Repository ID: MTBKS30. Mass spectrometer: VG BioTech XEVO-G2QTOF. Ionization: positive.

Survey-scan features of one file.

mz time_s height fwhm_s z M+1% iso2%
465.192 351 2.4e2 2 - - -
512.197 351 8.6e1 4 - - -
483.200 351 1.5e3 8 - - -
611.166 351 1.4e2 5 - - -
494.186 351 1.4e2 2 - - -
447.184 351 5.5e1 5 - - -
610.176 353 2.6e2 5 - - -
493.189 353 1.9e2 6 - - -
511.184 354 1.3e2 6 - - -
447.170 354 5.6e1 7 - - -
464.176 361 4.1e1 4 - - -
509.178 362 5.2e2 3 - - -
509.160 362 1.8e2 2 - - -
463.170 362 6.3e1 2 - - -
491.171 362 9.3e2 2 1 30 -
491.162 363 3.8e2 4 - - -
497.228 366 1.1e2 2 - - -
133.103 367 9.8e1 1 - - -
624.200 367 7.9e1 2 - - -
511.202 373 7.4e1 2 - - -
122.024 375 8.9e1 1 - - -
164.038 375 4.2e2 2 - - -
122.028 375 1.4e2 1 - - -
165.038 375 4.7e1 1 - - -
674.227 375 2.0e3 2 - - -
511.194 376 7.7e2 1 1 36 -
493.186 376 3.4e2 3 1 29 -
676.229 376 3.4e2 1 - - -
475.173 377 7.3e1 1 - - -
675.234 377 6.5e2 2 - - -
676.221 377 1.0e2 1 - - -
510.184 380 1.8e2 1 - - -
509.180 381 7.4e2 3 - - -
510.166 381 8.3e1 2 - - -
164.035 386 1.7e2 2 - - -
675.234 386 7.8e1 2 - - -
493.193 386 6.3e1 2 - - -
511.197 387 2.0e2 2 1 41 -
674.215 387 2.8e2 2 1 25 -
674.230 387 4.1e2 1 - - -
122.024 388 3.9e1 3 - - -
475.177 396 1.1e2 2 - - -
494.195 396 1.5e2 4 - - -
493.182 396 4.7e2 3 1 27 -
159.078 396 4.7e1 3 - - -
185.096 397 4.9e1 3 - - -
511.190 397 1.0e2 1 - - -
527.190 398 1.9e3 3 1 35 -
509.182 398 1.1e3 3 - - -
159.083 398 5.3e1 3 - - -
437.177 398 4.5e1 2 - - -
237.090 400 2.9e1 3 - - -
157.100 461 2.2e1 4 - - -
494.195 462 2.3e2 5 1 48 -
475.166 462 1.8e2 5 - - -
511.193 464 2.5e3 4 1 38 6
493.184 464 1.6e3 4 - - -
155.086 464 4.2e1 5 - - -
451.177 465 1.2e2 5 - - -
171.083 465 8.7e1 5 - - -
451.168 466 6.5e1 5 - - -
494.181 467 3.6e1 2 - - -
511.187 467 3.4e2 1 - - -
493.193 467 1.3e2 2 - - -
512.218 468 7.3e1 1 - - -
267.270 655 9.8e1 6 - - -
620.266 667 3.3e2 2 - - -
623.278 667 2.5e2 2 - - -
501.226 667 2.8e1 3 - - -
461.236 671 9.5e1 2 - - -
460.219 671 3.5e1 4 - - -
593.275 671 2.1e3 2 - - -
534.250 672 1.2e2 4 - - -
143.123 677 2.9e1 8 - - -
111.082 678 4.1e1 7 - - -
101.072 680 6.5e1 6 - - -
607.291 684 8.4e3 3 1 47 -
547.269 684 1.2e3 3 1 51 7
460.225 685 1.3e2 3 - - -
549.286 685 6.2e1 2 - - -
608.241 686 8.3e1 2 - - -
434.239 686 4.0e1 3 - - -
459.210 687 6.3e1 5 - - -
143.125 701 7.1e1 2 - - -
142.125 703 3.1e2 2 - - -
143.127 711 9.5e1 4 - - -
111.075 727 2.8e1 7 - - -
101.071 733 6.8e1 9 - - -
103.954 757 3.4e1 7 - - -
142.118 757 2.1e2 5 - - -
142.122 766 4.4e2 5 1 11 -
90.509 769 6.7e1 4 - - -
97.971 793 6.4e1 4 - - -
141.958 795 6.1e1 6 - - -
97.971 808 4.9e1 3 - - -
97.969 849 6.2e1 2 - - -
97.970 877 4.5e1 3 - - -
